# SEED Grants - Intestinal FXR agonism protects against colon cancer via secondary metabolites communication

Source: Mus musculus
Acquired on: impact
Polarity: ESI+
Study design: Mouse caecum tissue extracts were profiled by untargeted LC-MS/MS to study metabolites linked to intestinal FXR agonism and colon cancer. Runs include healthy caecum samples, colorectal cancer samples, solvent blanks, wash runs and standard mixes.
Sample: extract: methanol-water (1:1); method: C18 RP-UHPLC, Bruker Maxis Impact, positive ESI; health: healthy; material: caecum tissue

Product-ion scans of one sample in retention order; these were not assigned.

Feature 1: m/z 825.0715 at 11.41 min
vs (above 50% of base peak) | 117.0887, 175.1315, 186.1216, 233.1714, 447.2897, 467.3030, 496.3255, 505.3296, 554.3654, 563.3680, 583.3879, 621.4144, 679.4523, 737.4994, 795.5389
s (15-50%) | 115.0733, 157.1208, 389.2462, 409.2612, 438.2851, 496.8249, 525.3458, 525.8416, 583.8899, 612.4073, 641.4340, 670.4492, 699.4660

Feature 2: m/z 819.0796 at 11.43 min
vs (above 50% of base peak) | 117.0901, 175.1307, 233.1718
s (15-50%) | 115.0742, 157.1221, 186.1241, 291.2126, 331.2124, 380.2412, 389.2482, 407.2961, 409.2585, 447.2892, 467.3054, 496.3201, 505.3292, 525.3441, 563.3657, 583.3826, 621.4185, 622.4131, 641.4248, 641.9301, 679.4576, 737.5029, 795.5355
m (4-15%) | 234.1713, 255.1518

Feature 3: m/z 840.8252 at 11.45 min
vs (above 50% of base peak) | 117.0906, 175.1328, 233.1706, 438.2843, 447.2902, 467.3046, 496.3213, 505.3289, 525.3455, 563.3696, 583.3876, 583.8843, 612.4097, 612.9117, 621.4128, 641.4343, 670.4568, 679.4482, 699.4689, 699.9652, 728.4855, 737.4936, 795.5325, 840.8218
s (15-50%) | 389.2460, 467.8054, 554.3683, 670.9464

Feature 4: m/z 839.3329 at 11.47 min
vs (above 50% of base peak) | 117.0894, 175.1308, 186.1220, 233.1716, 389.2428, 409.2637, 447.2913, 467.3026, 496.3230, 505.3314, 525.3451, 563.3669, 583.3871, 583.8887, 612.4043, 621.4097, 679.4545, 728.4886, 737.4926, 795.5363
s (15-50%) | 554.3600, 612.9002, 641.4275, 641.9277, 670.4520, 699.4756, 757.5112, 796.5374

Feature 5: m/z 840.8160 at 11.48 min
vs (above 50% of base peak) | 115.0730, 117.0890, 175.1311, 233.1715, 438.2830, 447.2900, 505.3290, 525.3472, 525.8459, 554.8691, 583.3865, 621.4102, 679.4554, 699.4698, 737.4943, 795.5375, 840.8275
s (15-50%) | 186.1219, 389.2484, 496.3237, 513.0024, 563.3730, 612.4060, 612.9098, 641.4282, 641.9291, 728.4874, 757.5089

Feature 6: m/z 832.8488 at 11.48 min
vs (above 50% of base peak) | 117.0897, 175.1310, 233.1730
s (15-50%) | 87.0423, 115.0746, 157.1214, 186.1170, 234.1761, 389.2495, 505.3293, 563.3693, 621.4083, 642.4269, 679.4518, 681.4753, 737.4911, 795.5461
m (4-15%) | 118.0989, 309.2273, 371.2335, 429.2726, 445.2644, 447.2816, 546.3582, 554.3763, 699.4658, 719.4875, 758.0244

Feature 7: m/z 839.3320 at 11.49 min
vs (above 50% of base peak) | 117.0893, 175.1302, 233.1726, 563.3712, 737.4936
s (15-50%) | 115.0739, 157.1198, 313.1922, 380.2428, 409.2640, 447.2881, 467.3068, 493.3237, 496.3228, 505.3279, 525.3461, 525.8466, 554.3635, 583.3914, 612.4034, 612.9131, 621.4065, 641.9299, 670.9456, 679.4543, 786.5309, 787.0270, 795.5301

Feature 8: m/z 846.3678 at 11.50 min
vs (above 50% of base peak) | 117.0886, 175.1321, 233.1725, 291.2155
s (15-50%) | 115.0744, 157.1194, 215.1498, 234.1797, 371.2416, 389.2476, 467.2997, 487.3141, 496.3226, 496.8176, 505.3300, 547.3725, 549.3513, 563.3709, 576.3787, 583.3947, 621.4099, 665.4261, 670.4501, 679.4594, 680.4451, 728.9917, 737.5041, 826.3073

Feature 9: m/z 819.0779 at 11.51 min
vs (above 50% of base peak) | 175.1305, 233.1730, 679.4480
s (15-50%) | 108.0849, 115.0751, 117.0884, 157.1176, 185.1149, 215.1451, 215.1636, 244.1624, 291.2176, 407.2957, 447.2834, 496.3228, 505.3296, 525.3423, 563.3708, 583.3848, 612.4050, 621.4073, 641.4230, 699.4822, 737.4894, 795.5352, 796.5266
m (4-15%) | 670.9498, 680.4622

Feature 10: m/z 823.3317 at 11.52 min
vs (above 50% of base peak) | 115.0736, 117.0896, 175.1299, 233.1721, 409.2610, 447.2874, 467.3029, 505.3286, 525.3411, 563.3693, 621.4156, 737.4930, 795.5308
s (15-50%) | 157.1205, 186.1208, 389.2482, 435.2811, 487.3258, 496.3251, 554.3633, 554.8650, 583.3876, 612.9033, 641.4230, 641.9283, 679.4541, 699.9706, 728.9890

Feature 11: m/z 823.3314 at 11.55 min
vs (above 50% of base peak) | 117.0889, 175.1317, 233.1724, 447.2880, 505.3282, 563.3668, 583.3860, 621.4117, 679.4562, 737.4941, 795.5400
s (15-50%) | 115.0730, 186.1220, 215.1411, 291.2126, 389.2491, 409.2641, 438.2830, 467.3026, 496.3285, 525.3462, 525.8477, 554.3701, 583.8868, 612.4106, 670.4438, 699.9645, 738.4965

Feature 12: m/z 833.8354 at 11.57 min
vs (above 50% of base peak) | 117.0890, 175.1314, 233.1715, 291.2120, 563.3687
s (15-50%) | 99.0778, 115.0727, 157.1206, 176.1330, 186.1209, 313.1992, 389.2491, 447.2886, 496.3359, 505.3296, 506.3351, 525.3456, 612.4052, 612.9088, 621.4073, 641.9301, 679.4536, 728.4807, 737.4934, 738.4999, 795.5391, 796.5310
m (4-15%) | 215.1420

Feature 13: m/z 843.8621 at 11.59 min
vs (above 50% of base peak) | 840.3171, 840.5714
s (15-50%) | 117.0887, 157.1197, 175.1290, 233.1708, 505.3198, 621.4054, 840.0634, 840.8149, 841.0735, 841.3234
m (4-15%) | 195.1448, 313.1973, 409.2635, 438.2777, 525.3480, 545.3540, 563.3723, 583.3865, 590.0612, 607.3843, 612.4153, 641.4421, 670.4368, 679.4522, 680.4517, 737.4882

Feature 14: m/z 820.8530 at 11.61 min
vs (above 50% of base peak) | 117.0899, 175.1297, 233.1729, 505.3322, 621.4092, 737.4973, 795.5338
s (15-50%) | 87.0416, 157.1215, 186.1227, 234.1813, 291.2138, 389.2498, 438.2831, 447.2903, 467.3052, 473.9884, 525.3392, 554.3674, 554.8655, 563.3759, 564.3764, 583.3847, 612.4066, 612.9012, 670.4453, 679.4559, 728.4875

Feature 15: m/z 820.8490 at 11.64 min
vs (above 50% of base peak) | 115.0739, 117.0918, 175.1320, 233.1732, 447.2908, 505.3303, 563.3707, 612.4098, 737.4987, 795.5391
s (15-50%) | 157.1200, 176.1408, 186.1223, 291.2134, 313.2012, 331.2046, 389.2473, 409.2596, 467.3141, 496.3286, 554.3639, 583.8931, 621.4137, 670.4426, 679.4554, 699.4703, 699.9695, 796.5474

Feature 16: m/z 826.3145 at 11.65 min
vs (above 50% of base peak) | 117.0889, 233.1743, 438.2852, 447.2900, 563.3715, 583.3879, 612.4126, 621.4144, 670.4459, 737.4941, 795.5425, 826.3151
s (15-50%) | 115.0750, 389.2486, 415.9305, 429.2824, 435.2800, 467.3041, 467.8091, 496.8257, 505.3275, 532.0153, 554.3677, 583.8925, 612.9116, 641.9429, 699.4709, 758.0124

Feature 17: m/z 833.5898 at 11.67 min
vs (above 50% of base peak) | 175.1313, 233.1731
s (15-50%) | 115.0746, 117.0884, 157.1204, 234.1754, 291.2145, 389.2471, 429.2781, 447.2875, 505.3313, 563.3735, 621.4111, 641.4297, 679.4713, 737.4966, 795.5400
m (4-15%) | 186.1225, 255.1518, 273.1979, 371.2334, 387.2314, 467.7953, 525.3491, 525.8513, 622.4130, 670.4454, 680.4669

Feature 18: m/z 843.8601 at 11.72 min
vs (above 50% of base peak) | 840.5661, 840.8285
s (15-50%) | 117.0922, 157.1221, 175.1333, 233.1707, 438.2860, 840.0727, 840.3210, 841.0767
m (4-15%) | 99.0793, 115.0766, 186.1220, 255.1604, 409.2581, 447.2864, 505.3221, 554.3680, 583.3848, 621.4200, 679.4700, 699.5071, 737.4958, 795.5354, 826.3060, 839.5654, 841.3270, 841.5809

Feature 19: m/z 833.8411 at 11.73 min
vs (above 50% of base peak) | 117.0897, 175.1307, 233.1724
s (15-50%) | 115.0720, 291.2152, 331.2098, 389.2478, 447.2900, 496.3199, 505.3340, 563.3701, 583.3906, 621.4125, 622.4192, 641.4271, 679.4494, 737.5005, 795.5430
m (4-15%) | 186.1272, 234.1764, 273.1889, 349.2559, 409.2616, 425.3068, 467.3034, 525.3448, 554.3678, 612.4067

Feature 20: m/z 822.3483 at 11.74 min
vs (above 50% of base peak) | 117.0908, 175.1322, 233.1749, 795.5359
s (15-50%) | 115.0762, 157.1203, 186.1224, 215.1455, 273.1855, 291.2149, 409.2664, 438.2874, 447.2923, 467.3024, 505.3308, 525.3470, 525.8431, 554.3667, 563.3739, 583.3879, 621.4121, 622.4138, 641.9260, 670.4413, 679.4583, 699.4706, 737.5019, 758.0047

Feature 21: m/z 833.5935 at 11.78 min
vs (above 50% of base peak) | 117.0899, 175.1316, 233.1731
s (15-50%) | 115.0749, 157.1207, 186.1205, 291.2138, 349.2539, 429.2757, 438.2841, 447.2862, 496.8271, 505.3314, 545.3596, 563.3732, 583.3864, 621.4116, 679.4525, 737.4985, 795.5324
m (4-15%) | 313.1980, 487.3192, 496.3239, 554.3660, 612.3985, 728.4957, 786.5344, 796.5411

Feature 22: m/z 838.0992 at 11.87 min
vs (above 50% of base peak) | 115.0745, 117.0893, 175.1326, 186.1225, 233.1745, 447.2921, 467.3074, 496.3296, 505.3322, 525.3492, 554.3672, 563.3740, 612.4079, 679.4555, 737.5011
s (15-50%) | 157.1217, 291.2154, 438.2859, 554.8708, 583.3934, 583.8956, 621.4159, 641.4307, 670.4504, 670.9508, 699.4742, 728.4929, 795.5375

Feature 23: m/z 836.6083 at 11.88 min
vs (above 50% of base peak) | 117.0900, 175.1319, 233.1742, 447.2919, 467.3075, 505.3344, 563.3753, 612.4122, 621.4161, 679.4572, 737.4960, 795.5432
s (15-50%) | 115.0741, 157.1221, 186.1230, 291.2125, 380.2429, 389.2495, 429.2808, 438.2850, 496.3306, 525.3507, 554.3680, 583.3922, 670.4510, 670.9546, 699.9760, 728.4911

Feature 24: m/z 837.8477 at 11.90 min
vs (above 50% of base peak) | 117.0904, 175.1310, 233.1743, 505.3329, 583.3893, 621.4163, 795.5440
s (15-50%) | 115.0743, 157.1213, 186.1230, 291.2138, 438.2895, 447.2909, 467.3068, 496.3295, 496.8294, 525.3470, 554.3685, 563.3774, 612.4070, 641.4338, 641.9290, 670.4532, 679.4582, 699.4740, 728.4966, 737.5001, 757.5179

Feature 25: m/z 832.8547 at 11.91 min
vs (above 50% of base peak) | 175.1319, 233.1729
s (15-50%) | 99.0790, 108.0866, 115.0732, 117.0897, 157.1223, 166.1247, 176.1338, 186.1234, 234.1776, 291.2146, 447.2933, 467.3080, 496.3237, 505.3315, 563.3792, 621.4207, 679.4489, 737.4963, 738.5095, 795.5425
m (4-15%) | 386.7863, 389.2478, 407.2928, 438.2894, 603.4064, 641.4327

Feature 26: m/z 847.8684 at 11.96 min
vs (above 50% of base peak) | 175.1336
s (15-50%) | 115.0736, 117.0888, 137.1057, 157.1192, 186.1236, 215.1407, 216.9220, 233.1785, 291.2130, 467.3094, 489.3245, 505.3306, 525.3470, 554.3585, 563.3754, 583.3885, 605.4116, 605.9003, 607.4021, 612.4086, 621.4265, 679.4656, 757.5165, 786.5379, 795.5446, 815.5579, 839.5727

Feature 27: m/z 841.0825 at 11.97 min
vs (above 50% of base peak) | 117.0894, 175.1326, 233.1731, 371.2414, 409.2663, 438.2859, 447.2924, 467.3055, 473.9816, 496.3234, 496.8270, 505.3298, 525.3519, 525.8474, 532.3541, 583.3888, 612.4099, 612.9091, 641.4352, 641.9310, 670.4532, 699.4763, 699.9730, 728.4931, 737.5003, 757.5170, 795.5381, 841.0771

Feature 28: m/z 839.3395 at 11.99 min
vs (above 50% of base peak) | 117.0898, 175.1332, 186.1245, 233.1747, 389.2501, 409.2675, 438.2862, 447.2917, 467.3087, 496.3260, 505.3321, 525.3536, 525.8549, 554.3724, 563.3765, 583.3896, 612.4115, 612.9112, 621.4177, 641.4322, 641.9337, 670.4563, 679.4573, 699.4739, 699.9700, 728.4946, 737.5042, 795.5450

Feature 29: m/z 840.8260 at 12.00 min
vs (above 50% of base peak) | 175.1322, 233.1741, 438.2868, 447.2917, 467.3080, 496.3300, 505.3335, 525.3519, 554.3716, 583.3888, 612.4138, 641.4318, 670.4518, 795.5437, 840.8314
s (15-50%) | 117.0914, 389.2477, 409.2690, 496.8321, 525.8516, 563.3766, 612.9164, 679.4567, 699.4807, 728.4908, 728.9960, 737.5073, 758.0147

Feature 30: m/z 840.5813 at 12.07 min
vs (above 50% of base peak) | 840.5784
s (15-50%) | 409.2674, 438.2867, 467.3073, 496.3300, 525.3502, 554.3732, 554.8723, 583.3899, 612.4158, 641.4343, 641.9362, 699.4749
m (4-15%) | 380.2450, 447.2950, 454.9719, 473.9809, 493.3284, 496.8329, 532.0225, 583.8933, 670.4518, 679.4583, 699.9741, 728.5008, 757.5145, 786.5389, 795.5448

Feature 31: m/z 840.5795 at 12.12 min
vs (above 50% of base peak) | 840.5784
s (15-50%) | 226.9518
m (4-15%) | 362.9243, 430.9157, 438.2888, 467.3077, 493.3304, 554.8721, 583.3927, 612.4127, 825.8194
w (below 4%) | 409.2698, 415.9407, 473.9871, 493.6620, 496.8287, 512.6681, 554.3652, 641.4258, 670.4471, 670.9528, 699.4714, 699.9754, 728.5015, 729.0036, 737.5034, 757.5174, 786.5359

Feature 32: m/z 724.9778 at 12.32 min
vs (above 50% of base peak) | 701.9632
s (15-50%) | 683.9506, 702.9648, 703.9619
m (4-15%) | 582.0161, 602.0126, 663.9456, 681.9608, 684.9567, 685.9478, 704.9653, 711.9578, 713.9540

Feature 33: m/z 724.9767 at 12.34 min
vs (above 50% of base peak) | 701.9604
s (15-50%) | 681.9540, 683.9535, 703.9594
m (4-15%) | 582.0123, 602.0173, 637.9503, 663.9465, 684.9579, 685.9533, 702.9587, 711.9534, 713.9540
